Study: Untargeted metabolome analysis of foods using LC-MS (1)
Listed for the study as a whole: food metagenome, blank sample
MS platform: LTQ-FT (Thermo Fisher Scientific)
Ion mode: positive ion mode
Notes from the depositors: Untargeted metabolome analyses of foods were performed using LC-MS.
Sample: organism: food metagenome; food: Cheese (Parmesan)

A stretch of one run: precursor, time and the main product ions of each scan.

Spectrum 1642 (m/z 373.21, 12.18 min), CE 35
191.06 : 57, 205.00 : 61, 226.20 : 62, 240.01 : 24, 242.10 : 27, 258.24 : 1000, 271.21 : 40, 271.91 : 40, 283.20 : 43, 293.19 : 29, 305.03 : 38, 313.18 : 69, 315.09 : 286, 329.08 : 139, 335.09 : 32, 337.13 : 33, 355.22 : 211, 356.19 : 46

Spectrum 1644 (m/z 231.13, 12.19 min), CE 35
115.98 : 1000

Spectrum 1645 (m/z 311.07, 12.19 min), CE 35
195.89 : 183, 250.25 : 32, 274.94 : 1000, 292.19 : 177, 293.20 : 112

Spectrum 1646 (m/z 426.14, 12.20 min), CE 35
205.04 : 269, 264.07 : 57, 270.29 : 102, 276.10 : 77, 280.23 : 226, 288.07 : 150, 289.07 : 113, 293.31 : 50, 298.25 : 51, 309.92 : 92, 311.07 : 1000, 338.10 : 88, 368.14 : 558, 382.18 : 119, 390.05 : 162, 407.26 : 85, 408.26 : 180, 409.16 : 159

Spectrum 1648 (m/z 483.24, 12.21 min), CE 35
241.24 : 140, 271.37 : 93, 288.26 : 94, 328.21 : 139, 346.25 : 197, 347.27 : 214, 354.32 : 1000, 355.18 : 576, 364.96 : 134, 367.01 : 184, 368.23 : 456, 375.65 : 129, 391.02 : 91, 393.36 : 143, 425.36 : 250, 440.12 : 163, 465.66 : 395, 466.44 : 319

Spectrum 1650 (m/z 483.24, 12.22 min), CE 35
226.10 : 36, 242.33 : 59, 263.31 : 21, 293.29 : 33, 311.16 : 41, 323.33 : 23, 354.26 : 169, 355.31 : 25, 368.14 : 1000, 394.43 : 28, 425.15 : 29, 445.25 : 59, 446.87 : 52, 448.56 : 21, 455.10 : 20, 466.24 : 86, 467.11 : 83

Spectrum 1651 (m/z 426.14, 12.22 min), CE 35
160.09 : 29, 179.25 : 29, 253.73 : 27, 270.29 : 112, 272.29 : 123, 278.96 : 94, 280.22 : 30, 288.12 : 42, 289.12 : 60, 296.49 : 31, 297.77 : 45, 311.20 : 1000, 368.06 : 161, 389.85 : 147, 398.42 : 30, 407.40 : 34, 408.31 : 129, 409.22 : 81

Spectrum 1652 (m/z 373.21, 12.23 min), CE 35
258.20 : 1000, 355.11 : 44

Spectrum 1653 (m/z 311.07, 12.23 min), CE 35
159.96 : 32, 195.88 : 201, 274.94 : 1000, 292.29 : 137, 293.11 : 116

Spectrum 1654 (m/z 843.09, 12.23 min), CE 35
269.78 : 552, 316.99 : 541, 542.47 : 864, 572.40 : 489, 594.34 : 362, 624.53 : 605, 631.42 : 471, 726.74 : 821, 728.09 : 539, 763.15 : 593, 782.58 : 806, 783.36 : 444, 796.78 : 1000, 799.49 : 359, 805.11 : 381, 806.97 : 570, 826.33 : 488, 842.89 : 863

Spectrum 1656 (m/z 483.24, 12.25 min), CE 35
242.31 : 71, 243.19 : 45, 263.13 : 60, 271.94 : 65, 311.17 : 69, 315.41 : 57, 318.30 : 65, 354.21 : 493, 355.34 : 186, 366.83 : 62, 368.24 : 1000, 403.29 : 52, 423.30 : 54, 425.11 : 77, 438.73 : 97, 447.38 : 46, 465.38 : 151, 466.36 : 95

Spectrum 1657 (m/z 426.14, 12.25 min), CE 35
263.28 : 35, 264.07 : 35, 271.37 : 36, 272.26 : 179, 279.15 : 42, 280.15 : 30, 294.22 : 73, 300.24 : 29, 306.57 : 36, 311.19 : 1000, 358.09 : 30, 358.76 : 31, 382.47 : 68, 388.15 : 55, 390.19 : 50, 406.76 : 39, 408.07 : 99, 409.32 : 52

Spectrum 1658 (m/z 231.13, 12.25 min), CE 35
94.86 : 22, 116.09 : 384, 117.07 : 169, 129.66 : 23, 133.02 : 688, 165.14 : 23, 169.58 : 25, 186.06 : 79, 187.25 : 24, 190.14 : 21, 204.05 : 28, 209.09 : 25, 214.13 : 106, 215.18 : 1000

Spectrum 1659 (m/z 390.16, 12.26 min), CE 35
159.94 : 52, 175.14 : 142, 241.26 : 24, 242.37 : 40, 272.13 : 155, 274.53 : 219, 275.14 : 1000, 310.20 : 53, 311.10 : 23, 327.09 : 100, 332.12 : 50, 336.18 : 32, 345.39 : 48, 354.33 : 41, 371.79 : 31, 372.43 : 94

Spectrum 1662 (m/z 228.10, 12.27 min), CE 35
109.93 : 51, 156.01 : 637, 182.03 : 723, 210.08 : 1000

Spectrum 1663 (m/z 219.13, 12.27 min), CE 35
129.01 : 737, 130.14 : 23, 147.07 : 161, 156.04 : 26, 183.09 : 22, 201.06 : 1000, 202.16 : 90

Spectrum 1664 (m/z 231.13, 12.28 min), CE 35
116.00 : 168, 117.00 : 266, 129.95 : 21, 131.11 : 65, 133.00 : 698, 214.14 : 244, 215.07 : 1000

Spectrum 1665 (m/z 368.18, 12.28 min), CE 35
177.14 : 32, 253.20 : 1000, 270.93 : 144, 350.19 : 40, 351.21 : 21

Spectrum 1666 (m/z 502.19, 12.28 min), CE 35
263.19 : 122, 272.14 : 241, 285.29 : 25, 355.40 : 28, 386.92 : 1000, 438.36 : 33, 443.98 : 141, 484.63 : 95

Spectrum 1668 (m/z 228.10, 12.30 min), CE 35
109.94 : 49, 156.03 : 641, 182.08 : 770, 209.97 : 1000

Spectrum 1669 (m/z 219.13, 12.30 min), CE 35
129.02 : 732, 147.06 : 129, 156.06 : 38, 201.06 : 1000, 202.14 : 94

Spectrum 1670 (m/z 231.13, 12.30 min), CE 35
115.94 : 504, 117.02 : 424, 130.00 : 27, 131.00 : 43, 133.01 : 1000, 186.22 : 31, 200.99 : 25, 203.73 : 88, 214.16 : 148, 215.12 : 998

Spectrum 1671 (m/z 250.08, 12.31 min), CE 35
112.85 : 773, 131.86 : 31, 159.96 : 1000, 178.05 : 100, 231.14 : 22, 232.07 : 56

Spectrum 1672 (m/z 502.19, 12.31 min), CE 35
260.92 : 99, 263.02 : 679, 272.16 : 365, 275.09 : 76, 285.34 : 64, 384.00 : 52, 386.51 : 168, 387.13 : 1000, 401.06 : 194, 409.19 : 75, 438.26 : 59, 444.12 : 196, 481.04 : 51, 483.36 : 125, 484.17 : 447, 485.02 : 82, 490.51 : 105, 492.75 : 83

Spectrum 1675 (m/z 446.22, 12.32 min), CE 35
200.04 : 115, 219.15 : 158, 226.06 : 73, 228.30 : 179, 243.18 : 89, 244.14 : 151, 263.21 : 82, 272.08 : 107, 308.74 : 112, 330.19 : 292, 331.12 : 137, 346.33 : 347, 378.20 : 76, 386.19 : 68, 410.14 : 73, 423.50 : 69, 428.26 : 86, 429.23 : 1000

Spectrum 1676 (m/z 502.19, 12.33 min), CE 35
195.79 : 28, 241.31 : 31, 244.31 : 48, 250.21 : 25, 263.20 : 401, 272.23 : 86, 294.21 : 63, 373.35 : 48, 386.97 : 1000, 401.20 : 203, 444.20 : 73, 457.36 : 90, 458.26 : 24, 467.21 : 34, 482.32 : 34, 484.18 : 271, 485.31 : 159, 491.50 : 36

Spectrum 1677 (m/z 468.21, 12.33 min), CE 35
241.22 : 69, 250.07 : 1000, 323.25 : 22, 353.18 : 83, 354.15 : 34, 389.75 : 26, 400.12 : 96, 406.43 : 65, 409.11 : 27, 410.18 : 146, 432.15 : 33, 450.20 : 264

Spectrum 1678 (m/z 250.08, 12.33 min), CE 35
112.86 : 1000, 131.99 : 39, 159.99 : 952, 178.03 : 168, 231.70 : 34, 232.32 : 30

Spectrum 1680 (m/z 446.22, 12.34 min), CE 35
159.14 : 64, 219.05 : 73, 226.09 : 56, 227.90 : 116, 237.22 : 90, 244.21 : 113, 272.10 : 100, 279.95 : 51, 316.32 : 105, 318.04 : 76, 330.13 : 40, 331.22 : 49, 346.08 : 268, 402.34 : 207, 404.45 : 159, 410.16 : 144, 428.20 : 128, 429.27 : 1000

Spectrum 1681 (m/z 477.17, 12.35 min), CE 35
219.25 : 22, 250.15 : 1000, 258.13 : 74, 362.13 : 28, 409.26 : 55, 418.12 : 22, 459.29 : 52

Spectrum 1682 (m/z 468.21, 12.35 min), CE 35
250.22 : 455, 266.21 : 51, 272.05 : 69, 272.81 : 99, 274.29 : 70, 279.22 : 57, 323.43 : 51, 330.15 : 53, 335.65 : 79, 352.22 : 61, 353.13 : 192, 370.46 : 50, 400.23 : 162, 406.34 : 213, 408.07 : 63, 410.21 : 188, 432.23 : 204, 450.23 : 1000

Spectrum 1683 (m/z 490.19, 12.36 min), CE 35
263.16 : 135, 272.11 : 1000

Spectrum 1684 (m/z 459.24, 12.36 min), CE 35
151.02 : 28, 241.09 : 1000, 272.14 : 185, 395.14 : 30, 441.34 : 22

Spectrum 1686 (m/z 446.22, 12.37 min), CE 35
208.14 : 61, 219.06 : 45, 226.08 : 149, 228.03 : 161, 244.09 : 301, 309.28 : 82, 310.41 : 52, 313.20 : 44, 322.60 : 75, 327.39 : 64, 330.19 : 43, 331.18 : 157, 346.23 : 252, 381.46 : 74, 400.73 : 99, 404.44 : 52, 428.18 : 455, 429.31 : 1000

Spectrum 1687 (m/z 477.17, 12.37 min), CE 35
250.07 : 1000

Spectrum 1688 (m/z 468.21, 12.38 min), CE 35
241.15 : 43, 250.13 : 1000, 323.27 : 34, 331.17 : 33, 352.97 : 53, 400.35 : 79, 402.01 : 22, 406.40 : 65, 410.12 : 48, 424.38 : 24, 432.13 : 112, 449.60 : 25, 450.38 : 412, 452.17 : 34

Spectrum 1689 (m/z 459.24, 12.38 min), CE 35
151.05 : 22, 241.19 : 1000, 272.19 : 133, 395.18 : 30, 441.34 : 28

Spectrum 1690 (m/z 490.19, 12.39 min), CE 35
263.10 : 125, 272.09 : 1000

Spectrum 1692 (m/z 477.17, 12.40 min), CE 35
219.14 : 22, 250.16 : 1000, 258.16 : 31, 409.12 : 28

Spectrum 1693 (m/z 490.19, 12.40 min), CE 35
263.18 : 131, 272.06 : 1000

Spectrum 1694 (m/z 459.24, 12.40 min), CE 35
241.07 : 1000, 272.05 : 118, 395.25 : 24

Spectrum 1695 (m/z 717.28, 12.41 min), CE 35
370.12 : 152, 441.40 : 244, 447.18 : 300, 450.39 : 208, 451.42 : 150, 467.22 : 229, 490.27 : 358, 498.51 : 187, 512.32 : 504, 521.46 : 330, 522.26 : 189, 601.35 : 261, 602.19 : 1000, 603.85 : 135, 607.47 : 482, 618.75 : 172, 680.95 : 198, 698.22 : 272

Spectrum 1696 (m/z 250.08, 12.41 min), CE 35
112.83 : 926, 131.96 : 55, 160.03 : 1000, 178.14 : 142, 232.14 : 65

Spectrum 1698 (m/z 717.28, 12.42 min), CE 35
424.40 : 464, 447.34 : 302, 458.88 : 151, 467.15 : 178, 468.38 : 162, 470.39 : 151, 485.45 : 178, 489.96 : 175, 499.27 : 269, 503.19 : 450, 521.24 : 243, 602.35 : 1000, 608.08 : 542, 611.80 : 171, 659.55 : 460, 663.17 : 194, 681.15 : 479, 699.38 : 167

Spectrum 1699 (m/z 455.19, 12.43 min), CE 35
191.19 : 33, 213.84 : 37, 250.22 : 119, 263.18 : 59, 264.21 : 34, 289.06 : 88, 298.01 : 48, 308.11 : 137, 340.13 : 31, 349.35 : 36, 354.17 : 48, 392.48 : 36, 393.11 : 59, 410.32 : 44, 411.32 : 1000, 412.46 : 70, 417.70 : 33, 438.12 : 59

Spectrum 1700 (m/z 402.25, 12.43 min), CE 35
242.36 : 21, 270.06 : 125, 367.21 : 35, 368.31 : 42, 385.30 : 1000

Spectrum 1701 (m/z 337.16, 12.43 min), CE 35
115.96 : 374, 200.04 : 25, 204.10 : 79, 208.03 : 50, 222.05 : 1000, 232.10 : 29, 263.28 : 45, 279.25 : 33, 291.18 : 41, 319.37 : 55

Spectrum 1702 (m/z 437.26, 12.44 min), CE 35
210.00 : 33, 228.36 : 23, 265.96 : 61, 272.16 : 1000, 308.30 : 28, 321.18 : 338, 322.32 : 63, 336.39 : 32, 373.13 : 179, 374.49 : 27, 375.22 : 31, 379.04 : 102, 393.22 : 40, 393.94 : 31, 401.20 : 22, 419.11 : 97, 419.89 : 39

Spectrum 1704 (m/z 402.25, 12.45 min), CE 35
242.27 : 22, 270.20 : 86, 367.33 : 28, 368.36 : 36, 385.28 : 1000

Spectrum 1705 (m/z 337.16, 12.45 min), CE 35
116.07 : 242, 164.99 : 39, 200.13 : 643, 208.00 : 676, 221.96 : 1000, 232.03 : 150, 254.84 : 81, 257.28 : 70, 265.34 : 117, 273.31 : 75, 278.70 : 200, 279.30 : 411, 282.23 : 41, 290.98 : 223, 293.34 : 61, 307.23 : 53, 310.14 : 64, 319.15 : 813

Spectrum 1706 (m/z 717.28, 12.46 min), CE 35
366.26 : 138, 440.03 : 116, 441.10 : 99, 446.38 : 137, 462.56 : 122, 466.37 : 116, 486.31 : 157, 489.99 : 397, 499.21 : 1000, 521.48 : 639, 531.18 : 318, 570.30 : 587, 584.00 : 205, 602.21 : 705, 608.12 : 436, 628.31 : 125, 629.82 : 426, 641.40 : 158

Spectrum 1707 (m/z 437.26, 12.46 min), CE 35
146.03 : 64, 158.88 : 59, 210.10 : 145, 219.23 : 163, 272.10 : 1000, 320.33 : 110, 321.14 : 482, 365.27 : 92, 373.20 : 217, 379.15 : 89, 392.57 : 51, 394.27 : 48, 399.08 : 63, 401.20 : 51, 403.42 : 53, 419.11 : 212, 420.13 : 119, 428.89 : 66

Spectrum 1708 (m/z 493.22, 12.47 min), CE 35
254.29 : 33, 272.14 : 1000, 275.18 : 28, 378.19 : 65, 428.28 : 33, 429.51 : 32, 474.67 : 33, 475.54 : 36, 485.49 : 30

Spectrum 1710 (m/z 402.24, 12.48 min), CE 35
242.23 : 26, 270.21 : 95, 367.34 : 24, 368.35 : 47, 385.26 : 1000

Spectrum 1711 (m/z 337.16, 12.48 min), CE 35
115.97 : 328, 204.15 : 143, 208.06 : 53, 222.02 : 1000, 279.05 : 94, 301.20 : 30, 319.10 : 30

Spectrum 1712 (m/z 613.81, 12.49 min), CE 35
365.18 : 118, 379.05 : 121, 386.19 : 117, 395.25 : 391, 445.07 : 364, 446.44 : 149, 458.76 : 111, 467.16 : 128, 468.27 : 111, 498.13 : 398, 499.07 : 320, 512.13 : 151, 556.08 : 272, 576.96 : 180, 578.10 : 213, 595.25 : 171, 596.24 : 1000, 604.48 : 125

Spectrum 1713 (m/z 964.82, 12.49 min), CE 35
485.10 : 406, 571.41 : 329, 599.97 : 421, 600.78 : 328, 712.45 : 507, 719.20 : 622, 789.48 : 434, 811.16 : 701, 812.82 : 258, 816.48 : 263, 833.32 : 1000, 834.76 : 343, 852.92 : 443, 886.46 : 503, 905.65 : 269, 928.42 : 308, 947.41 : 502, 948.71 : 295

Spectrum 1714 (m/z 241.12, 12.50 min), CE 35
151.03 : 1000, 223.10 : 58, 224.16 : 50

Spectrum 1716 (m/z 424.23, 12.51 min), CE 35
292.19 : 103, 309.29 : 139, 335.31 : 29, 382.33 : 46, 389.35 : 41, 390.25 : 91, 406.34 : 229, 407.31 : 1000

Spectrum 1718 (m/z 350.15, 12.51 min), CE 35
116.04 : 277, 160.13 : 121, 170.10 : 64, 176.10 : 64, 201.08 : 101, 212.04 : 64, 214.04 : 312, 221.15 : 160, 235.14 : 1000, 277.50 : 77, 278.57 : 78, 291.93 : 172, 306.35 : 68, 314.07 : 80, 316.23 : 72, 331.15 : 192, 332.15 : 443, 333.24 : 70

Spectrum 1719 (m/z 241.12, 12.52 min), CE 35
150.99 : 1000, 223.06 : 69, 224.17 : 47

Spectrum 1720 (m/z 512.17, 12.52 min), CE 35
209.97 : 52, 254.18 : 21, 263.03 : 163, 272.15 : 1000, 285.04 : 46, 291.23 : 30, 293.64 : 36, 294.32 : 44, 365.04 : 44, 383.24 : 28, 397.26 : 31, 450.27 : 28, 454.17 : 66, 468.25 : 25, 494.28 : 26

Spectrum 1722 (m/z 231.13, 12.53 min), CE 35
115.99 : 1000, 137.20 : 45, 182.93 : 25, 213.17 : 84

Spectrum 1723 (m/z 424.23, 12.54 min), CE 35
292.15 : 85, 309.33 : 135, 335.19 : 32, 364.93 : 24, 380.46 : 22, 382.34 : 61, 389.63 : 48, 390.34 : 90, 406.32 : 213, 407.31 : 1000

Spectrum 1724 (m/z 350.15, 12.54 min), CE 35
116.03 : 1000, 174.11 : 34, 192.11 : 117, 235.12 : 159, 281.95 : 45, 296.18 : 46, 302.16 : 22, 314.01 : 62, 332.26 : 131, 340.16 : 46

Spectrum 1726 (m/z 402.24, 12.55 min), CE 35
270.18 : 45, 271.21 : 85, 367.31 : 23, 368.35 : 48, 369.37 : 42, 385.32 : 192, 386.35 : 1000

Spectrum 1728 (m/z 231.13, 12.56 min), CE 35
116.01 : 1000, 212.90 : 31

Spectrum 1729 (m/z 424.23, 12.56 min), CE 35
292.20 : 86, 309.26 : 135, 335.39 : 22, 382.36 : 64, 389.17 : 46, 390.33 : 103, 406.46 : 299, 407.28 : 1000

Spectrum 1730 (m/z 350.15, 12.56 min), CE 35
116.00 : 1000, 175.86 : 39, 188.10 : 54, 192.05 : 576, 195.05 : 28, 213.33 : 34, 214.04 : 195, 235.21 : 284, 257.12 : 27, 258.09 : 29, 260.10 : 31, 261.28 : 38, 306.29 : 31, 312.32 : 65, 314.05 : 281, 320.04 : 63, 332.13 : 231, 333.23 : 26

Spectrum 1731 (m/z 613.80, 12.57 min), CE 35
337.23 : 586, 378.96 : 534, 392.14 : 256, 395.35 : 390, 445.12 : 411, 448.37 : 484, 484.28 : 232, 486.13 : 213, 498.23 : 778, 499.06 : 495, 500.30 : 345, 555.78 : 535, 567.19 : 355, 568.73 : 228, 577.01 : 623, 595.01 : 487, 596.20 : 1000, 605.05 : 379

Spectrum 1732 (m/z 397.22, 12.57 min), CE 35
223.14 : 244, 251.17 : 1000, 260.22 : 99, 361.38 : 83, 379.42 : 36

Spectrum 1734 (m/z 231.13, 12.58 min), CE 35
115.92 : 1000, 213.01 : 26

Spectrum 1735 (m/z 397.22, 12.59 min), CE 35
223.26 : 241, 251.10 : 1000, 260.21 : 89, 361.25 : 62, 379.18 : 46

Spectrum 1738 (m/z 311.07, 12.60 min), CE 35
160.07 : 26, 179.08 : 44, 195.87 : 166, 250.20 : 86, 274.90 : 1000, 292.23 : 420, 293.22 : 103
